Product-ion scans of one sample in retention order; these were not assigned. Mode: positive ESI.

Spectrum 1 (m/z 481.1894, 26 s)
(164.921,4)
(211.088,4)
(225.011,5)
(251.126,10)
(253.145,7)
(265.104,4)
(267.124,14)
(269.130,5)
(279.116,6)
(295.115,7)
(421.165,8)
(463.183,7)
(481.190,100)

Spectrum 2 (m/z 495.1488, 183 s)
(185.080,2)
(209.077,2)
(223.097,2)
(251.129,2)
(253.140,2)
(267.121,3)
(281.136,2)
(287.146,2)
(307.147,2)
(375.200,12)
(376.200,1)
(395.187,1)
(415.189,2)
(495.148,100)

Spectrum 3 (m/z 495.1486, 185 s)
(84.083,1)
(136.076,1)
(142.937,1)
(156.078,1)
(195.102,1)
(209.084,1)
(237.110,1)
(239.087,1)
(240.103,1)
(251.127,2)
(263.091,1)
(265.111,1)
(267.118,2)
(277.098,1)
(281.140,1)
(293.171,1)
(295.116,1)
(295.157,1)
(309.125,1)
(375.199,17)
(376.203,3)
(377.203,1)
(395.188,1)
(415.195,3)
(416.196,1)
(477.265,1)
(493.122,1)
(495.149,100)

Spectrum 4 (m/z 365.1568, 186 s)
(86.097,6)
(129.022,5)
(138.052,5)
(189.065,6)
(195.096,8)
(209.078,5)
(223.091,6)
(261.115,6)
(305.158,28)
(306.158,9)
(363.163,100)
(365.156,44)

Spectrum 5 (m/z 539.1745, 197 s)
(110.072,1)
(142.942,1)
(175.121,1)
(239.088,1)
(251.127,1)
(265.100,1)
(267.118,1)
(267.155,1)
(281.135,1)
(283.111,1)
(283.153,1)
(293.172,1)
(295.117,1)
(295.155,1)
(309.129,1)
(309.171,1)
(323.148,1)
(419.224,15)
(420.228,3)
(437.235,1)
(439.235,1)
(459.216,1)
(539.175,100)

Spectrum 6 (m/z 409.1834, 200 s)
(120.079,2)
(123.078,4)
(136.076,3)
(140.069,4)
(175.028,2)
(189.047,2)
(189.094,3)
(195.101,2)
(209.081,3)
(223.057,2)
(225.035,3)
(225.087,2)
(233.071,4)
(237.077,3)
(237.103,3)
(239.057,2)
(251.122,3)
(349.186,18)
(350.185,5)
(391.197,4)
(407.189,47)
(407.243,4)
(409.183,100)

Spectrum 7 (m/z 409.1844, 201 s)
(110.071,4)
(161.012,5)
(179.061,5)
(237.112,4)
(251.122,6)
(277.103,5)
(349.184,25)
(350.189,8)
(407.188,100)
(409.182,45)

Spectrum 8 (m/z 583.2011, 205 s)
(136.076,1)
(209.080,1)
(231.053,1)
(235.133,1)
(239.105,1)
(253.040,1)
(265.110,1)
(267.114,1)
(279.120,1)
(283.150,1)
(293.097,1)
(295.108,1)
(309.135,1)
(325.162,1)
(337.118,1)
(340.167,1)
(353.154,1)
(357.151,1)
(463.250,14)
(464.256,2)
(481.256,1)
(482.258,1)
(483.259,1)
(484.233,1)
(484.278,1)
(503.245,1)
(581.294,1)
(583.201,100)

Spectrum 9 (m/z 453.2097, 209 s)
(86.097,4)
(237.107,4)
(267.120,10)
(393.207,18)
(394.210,5)
(451.215,87)
(453.209,100)

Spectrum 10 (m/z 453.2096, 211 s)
(86.099,6)
(112.989,5)
(120.080,6)
(129.102,12)
(167.029,4)
(167.076,6)
(181.053,6)
(191.056,6)
(205.081,6)
(209.075,7)
(215.043,4)
(217.075,8)
(225.063,5)
(253.139,5)
(265.104,7)
(265.143,4)
(267.122,13)
(267.156,12)
(295.111,5)
(295.155,5)
(393.212,22)
(451.216,100)
(453.212,48)

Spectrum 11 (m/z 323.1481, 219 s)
(96.082,5)
(123.078,6)
(124.075,16)
(136.075,36)
(137.081,7)
(139.007,5)
(164.071,100)
(165.072,6)
(177.087,6)
(182.081,24)
(219.099,4)
(265.106,7)
(305.136,5)
(321.171,5)
(323.145,25)

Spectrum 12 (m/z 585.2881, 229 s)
(136.076,3)
(209.076,6)
(267.157,18)
(268.164,6)
(269.127,4)
(281.134,3)
(311.145,4)
(323.143,5)
(341.157,4)
(342.156,3)
(345.151,3)
(525.284,4)
(583.292,65)
(585.289,100)

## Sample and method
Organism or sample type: Homo sapiens
Acquired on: maXis
Preparation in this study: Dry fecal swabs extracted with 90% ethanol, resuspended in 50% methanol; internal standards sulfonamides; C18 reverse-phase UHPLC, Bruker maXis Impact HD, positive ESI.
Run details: extract: 90% ethanol, resuspended in 50% methanol; material: feces (swab extract); method: C18 RP-UHPLC, positive ESI, Bruker maXis Impact HD
Study: feeding study
Tags: human, fecal, swab wash test
